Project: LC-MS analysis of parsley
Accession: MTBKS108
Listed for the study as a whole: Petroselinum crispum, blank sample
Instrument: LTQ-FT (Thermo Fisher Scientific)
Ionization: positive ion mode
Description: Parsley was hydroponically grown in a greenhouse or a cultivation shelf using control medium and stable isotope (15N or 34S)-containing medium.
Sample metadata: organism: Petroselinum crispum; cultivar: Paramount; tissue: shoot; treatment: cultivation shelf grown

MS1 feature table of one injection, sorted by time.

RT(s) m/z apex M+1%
2928 644.225 5.3e4 -
2928 425.298 5.1e4 -
2929 691.105 1.4e5 -
2929 552.878 1.4e5 -
2929 691.094 1.3e5 -
2929 479.104 4.6e4 -
2931 502.630 1.0e5 -
2931 748.644 9.0e4 -
2931 659.183 6.3e4 -
2931 460.748 5.7e4 -
2932 552.904 1.3e5 -
2932 724.356 1.2e5 35
2932 682.127 8.6e4 -
2932 1382.184 7.5e4 -
2932 717.255 6.4e4 42
2932 921.480 5.6e4 -
2932 895.231 4.6e4 -
2932 425.313 4.2e4 -
2932 1333.326 3.9e4 -
2933 614.345 1.4e5 -
2933 691.132 1.2e5 -
2933 523.348 1.1e5 31
2933 502.648 9.2e4 -
2933 1127.637 8.9e4 -
2933 412.132 6.0e4 -
2933 394.940 5.3e4 -
2933 1360.462 5.0e4 58
2933 1129.409 4.5e4 -
2933 425.319 4.3e4 -
2935 1107.433 9.2e4 75
2935 680.258 7.9e4 29
2935 519.587 5.7e4 -
2935 425.306 5.6e4 -
2935 483.722 5.3e4 -
2935 394.928 4.9e4 -
2936 502.640 8.4e4 -
2936 724.357 8.0e4 50
2936 490.198 6.6e4 -
2936 1070.354 6.0e4 47
2936 1320.514 5.8e4 82
2936 1357.591 4.4e4 91
2936 368.604 4.3e4 -
2937 1359.460 7.1e4 -
2937 701.281 6.2e4 -
2937 695.294 5.3e4 -
2937 460.755 4.1e4 -
2939 691.085 4.5e4 -
2940 789.836 5.9e4 -
2944 301.071 1.0e5 -
2944 521.333 4.5e4 41
2944 679.256 4.5e4 -
2947 691.101 9.6e4 -
2947 394.922 4.6e4 -
2948 1382.151 4.0e4 -
2949 1417.319 1.5e5 59
2949 653.162 7.7e4 -
2951 1165.291 1.1e5 45
2951 614.304 7.3e4 -
2952 530.187 4.3e4 -
2953 513.161 6.6e4 -
2955 1387.309 7.5e4 62
2955 1473.310 5.9e4 82
2956 460.226 8.8e4 -
2956 614.296 7.2e4 -
2956 552.868 6.5e4 -
2956 691.079 6.3e4 -
2956 693.278 6.2e4 36
2956 789.803 4.2e4 -
2957 552.876 6.5e4 -
2957 691.089 5.9e4 -
2957 502.613 4.0e4 -
2959 271.060 5.4e4 -
2959 502.619 4.3e4 -
2959 446.166 4.3e4 -
2960 614.310 7.6e4 -
2963 651.135 7.8e4 -
2966 995.305 7.7e4 48
2966 614.325 6.1e4 -
2968 565.156 6.0e4 33
2968 545.202 4.6e4 30
2970 691.088 5.7e4 -
2977 466.265 1.2e5 20
2977 449.238 1.1e5 23
2977 609.349 8.0e4 32
2978 691.114 4.9e4 -
2978 317.196 4.0e4 -
2980 614.316 6.4e4 -
2980 552.886 5.7e4 -
2980 691.102 5.3e4 -
2984 713.324 6.1e4 45
2984 552.913 4.1e4 -
2988 271.060 9.9e4 19
2988 521.332 7.8e4 33
2990 609.182 8.7e4 25
2990 683.386 6.1e4 39
2994 1255.265 9.4e4 60
2994 614.320 8.0e4 -
2994 552.888 6.9e4 -
2994 502.629 4.3e4 -
2995 483.186 4.8e4 29
2997 1169.263 1.1e5 -
2997 755.407 5.4e4 36
2997 1199.274 5.4e4 59
2997 522.121 4.9e4 -
2998 691.124 6.9e4 -
2998 502.639 5.0e4 -
2998 789.852 4.2e4 -
3000 559.145 3.9e4 41
3002 1285.275 8.3e4 56
3004 1170.267 6.7e4 -
3004 614.060 4.2e4 -
3005 691.108 6.8e4 -
3005 741.203 5.9e4 35
3005 789.835 3.9e4 -
3007 552.892 6.6e4 -
3007 1131.380 3.9e4 77
3008 459.223 5.3e4 24
3008 502.633 4.4e4 -
3008 595.260 4.2e4 29
3010 552.879 7.3e4 -
3010 691.095 6.6e4 -
3010 502.620 4.5e4 -
3010 665.208 3.9e4 35
3012 613.252 5.9e4 33
3012 614.299 5.8e4 -
3012 552.871 4.8e4 -
3015 555.229 1.4e5 23
3015 537.218 4.9e4 23
3016 425.093 9.6e4 16
3016 565.155 5.3e4 36
3018 707.219 5.1e4 41
3021 711.193 8.4e4 33
3022 598.229 1.4e5 31
3022 614.329 5.4e4 -
3024 609.349 6.2e4 -
3024 653.161 5.4e4 -
3029 339.092 7.4e4 -
3029 680.191 6.6e4 27
3029 552.901 6.2e4 -
3029 691.122 5.3e4 -
3029 442.265 5.3e4 24
3029 301.071 4.0e4 -
3031 495.244 8.7e4 26
3031 989.482 4.1e4 50
3032 525.197 7.4e4 27
3033 1067.231 7.7e4 55
3035 301.071 7.0e4 -
3035 637.271 4.3e4 34
3036 483.135 1.4e5 18
3036 501.145 1.2e5 20
3037 649.287 8.6e4 36
3047 693.277 1.3e5 37
3047 659.272 9.7e4 36
3047 818.214 5.3e4 43
3050 1225.401 4.9e4 62
3052 421.207 8.0e4 21
3053 614.299 6.8e4 -
3053 552.876 5.7e4 -
3057 301.071 1.3e5 14
3057 1199.274 7.2e4 57
3057 552.865 6.2e4 -
3058 610.235 1.1e5 32
3058 611.219 6.0e4 20
3060 593.208 1.1e5 26
3060 502.605 3.9e4 -
3061 779.204 1.1e5 44
3061 614.291 6.2e4 -
3061 691.075 5.4e4 -
3064 614.304 5.8e4 -
3066 614.315 4.3e4 -
3067 552.885 3.9e4 -
3069 614.294 4.4e4 -
3070 691.088 4.7e4 -
3072 995.304 4.9e4 53
3073 460.181 8.5e4 -
3073 476.176 4.2e4 27
3075 807.345 9.6e4 46
3078 586.279 4.6e4 28
3080 607.333 4.0e4 28
3081 767.204 5.1e4 42
3084 614.340 4.1e4 -
3092 935.319 6.7e4 46
3095 631.202 6.6e4 33
3095 614.331 6.1e4 -
3097 693.277 4.0e4 -
3098 751.180 9.7e4 35
3100 888.932 4.0e4 71
3101 478.150 9.3e4 21
3101 614.304 6.3e4 -
3101 614.297 5.6e4 -
3101 691.081 5.4e4 -
3101 502.616 4.5e4 -
3103 902.382 1.5e5 50
3103 265.092 6.2e4 -
3103 875.925 5.9e4 -
3103 1326.614 5.6e4 71
3105 981.513 1.5e5 45
3105 656.327 9.6e4 62
3105 614.323 9.6e4 -
3105 295.102 8.6e4 -
3105 871.452 8.5e4 48
3105 552.895 8.4e4 -
3105 868.444 8.3e4 86
3105 1088.043 7.6e4 -
3105 691.111 7.6e4 -
3105 444.212 7.0e4 40
3105 1113.556 6.9e4 70
3105 293.196 6.9e4 24
3105 887.426 6.4e4 71
3105 574.307 5.8e4 24
3105 427.145 5.8e4 27
3105 502.634 5.5e4 -
3105 789.838 5.0e4 -
3105 953.409 4.4e4 52
3105 998.539 4.3e4 44
3107 452.198 9.2e4 44
3107 1045.248 6.6e4 41
3107 1080.560 5.9e4 98
3107 1290.728 5.1e4 55
3108 614.313 8.0e4 -
3108 552.883 7.3e4 -
3108 691.099 6.9e4 -
3108 873.428 6.1e4 48
3108 502.624 4.7e4 -
3108 463.194 4.6e4 -
3110 963.257 4.6e4 46
3112 1022.503 6.7e4 38
3112 691.084 6.1e4 -
3112 552.869 5.7e4 -
3113 581.244 7.2e4 25
3116 552.888 5.1e4 -
3121 466.265 1.2e5 26
3121 614.301 5.9e4 -
3121 552.871 5.1e4 -
3122 449.238 6.3e4 31
3132 639.286 1.2e5 25
3132 483.134 6.9e4 23
3132 656.313 6.9e4 32
3132 665.172 4.4e4 31
3133 552.900 4.6e4 -
3133 691.124 4.3e4 -
3135 552.913 4.1e4 -
3137 529.258 7.7e4 35
3150 781.219 9.5e4 41
3150 723.177 4.0e4 35
3152 614.309 4.6e4 -
3153 552.871 4.0e4 -
3155 614.299 4.4e4 -
3160 637.176 6.6e4 36
3162 783.235 5.1e4 38
3164 641.265 1.0e5 27
3164 751.245 9.1e4 37
3164 691.081 3.9e4 -
3168 658.292 4.4e4 32
3170 466.265 5.4e4 19
3172 1099.850 1.2e5 -
3172 1099.599 1.2e5 18
3172 1100.351 5.3e4 -
3172 614.328 4.2e4 -
3172 552.905 4.0e4 -
3173 627.286 7.9e4 28
3175 857.214 3.9e4 -
3179 1100.101 7.7e4 -
3181 1099.349 9.8e4 -
3183 614.310 3.9e4 -
3186 647.271 5.8e4 36
3192 614.329 5.4e4 -
3192 552.897 4.8e4 -
3195 509.165 8.4e4 22
3203 479.155 1.1e5 25
3209 575.140 9.6e4 34
3209 411.092 4.7e4 22
3209 592.166 4.4e4 25
3211 614.315 4.4e4 -
3212 552.875 4.2e4 -
3216 805.219 1.4e5 37
3218 865.350 7.3e4 47
3219 879.292 6.3e4 43
3221 797.193 5.0e4 39
3223 655.166 1.3e5 33
3224 619.276 6.4e4 33
3226 614.305 4.8e4 -
3226 552.878 4.4e4 -
3226 691.089 4.2e4 -
3231 807.264 4.6e4 24
3232 861.154 6.6e4 41
3232 614.327 4.9e4 -
3232 552.896 4.2e4 -
3235 614.318 5.0e4 -
3238 635.197 6.5e4 31
3239 995.376 6.6e4 58
3257 509.202 8.4e4 24
3262 614.330 4.8e4 -
3264 309.097 5.5e4 16
3264 490.171 4.6e4 -
3266 1023.335 9.0e4 54
3266 1027.309 4.2e4 64
3266 691.121 4.1e4 -
3270 685.176 4.8e4 32
3272 373.139 4.0e4 23
3274 614.304 4.1e4 -
3278 675.266 5.0e4 47
3283 581.259 5.4e4 29
3285 619.276 1.3e5 35
3285 456.280 4.5e4 21
3294 552.877 4.0e4 -
3296 533.257 5.1e4 30
3296 549.231 4.5e4 26
3298 379.233 4.1e4 -
3300 1005.268 8.6e4 55
3300 614.319 6.1e4 -
3300 691.109 5.7e4 -
3302 634.213 1.2e5 35
3302 614.325 7.2e4 -
3302 552.893 6.4e4 -
3302 937.372 6.3e4 47
3302 1086.441 5.9e4 44
3302 502.630 4.2e4 -
3302 471.150 4.1e4 28
3304 453.139 1.2e5 27
3304 552.873 6.4e4 -
3304 691.085 6.3e4 -
3304 502.613 4.2e4 -
3306 1175.326 1.2e5 72
3306 413.108 1.1e5 20
3306 953.237 7.4e4 43
3306 1192.352 3.9e4 70
3307 1134.312 1.4e5 60
3307 614.330 7.5e4 -
3307 597.101 6.7e4 -
3307 552.899 6.5e4 -
3307 691.119 5.9e4 -
3307 789.188 5.7e4 43
3307 586.104 4.5e4 61
3307 502.637 4.1e4 -
3309 747.251 1.2e5 49
3309 581.127 5.9e4 30
3313 614.340 5.9e4 -
3313 552.907 5.2e4 -
3313 582.248 4.8e4 37
3313 561.160 4.3e4 -
3317 831.236 7.4e4 39
3321 552.891 4.9e4 -
3326 490.171 6.2e4 26
3332 675.266 6.3e4 34
3334 661.287 4.9e4 -
3338 821.250 1.2e5 42
3340 528.301 9.1e4 24
3340 1203.377 4.0e4 62
3342 981.361 4.2e4 51
3345 831.236 6.0e4 -
3345 614.320 5.1e4 -
3349 1034.389 7.3e4 41
3349 711.125 4.6e4 -
3351 636.161 6.0e4 94
3353 655.143 1.4e5 31
3353 634.194 1.1e5 -
3353 671.107 9.9e4 38
3353 952.239 9.0e4 102
3353 552.875 8.7e4 -
3353 1287.287 5.0e4 58
3353 453.121 4.9e4 35
3353 789.808 4.8e4 -
3353 944.252 4.5e4 79
3353 1271.326 4.0e4 -
3353 1255.353 3.9e4 77
3354 639.170 1.3e5 -
3354 923.284 1.1e5 47
3354 1233.290 9.9e4 76
3354 1069.261 8.4e4 50
3354 953.741 4.2e4 -
3356 560.148 1.1e5 -
3356 691.104 1.1e5 -
3356 552.886 1.0e5 -
3356 271.081 9.1e4 -
3356 662.245 7.9e4 32
3356 789.828 6.9e4 -
3356 1382.155 6.2e4 -
3356 921.459 4.4e4 -
3356 1260.328 4.4e4 123
3356 1261.833 4.1e4 -
3356 394.924 3.9e4 -
3358 494.166 9.0e4 28
3358 1089.326 4.8e4 66
3358 1357.406 4.1e4 -
3360 453.131 1.4e5 21
3360 435.129 1.1e5 28
3360 1106.353 6.7e4 54
3360 789.847 6.5e4 -
3362 614.334 1.3e5 -
3362 691.122 1.2e5 -
3362 502.637 8.6e4 -
3362 615.126 7.9e4 63
3362 455.145 7.8e4 -
3362 923.218 5.4e4 114
3362 1348.917 4.1e4 -
3363 552.907 1.3e5 -
3363 614.346 1.1e5 -
3363 552.902 1.1e5 -
3363 789.859 7.3e4 -
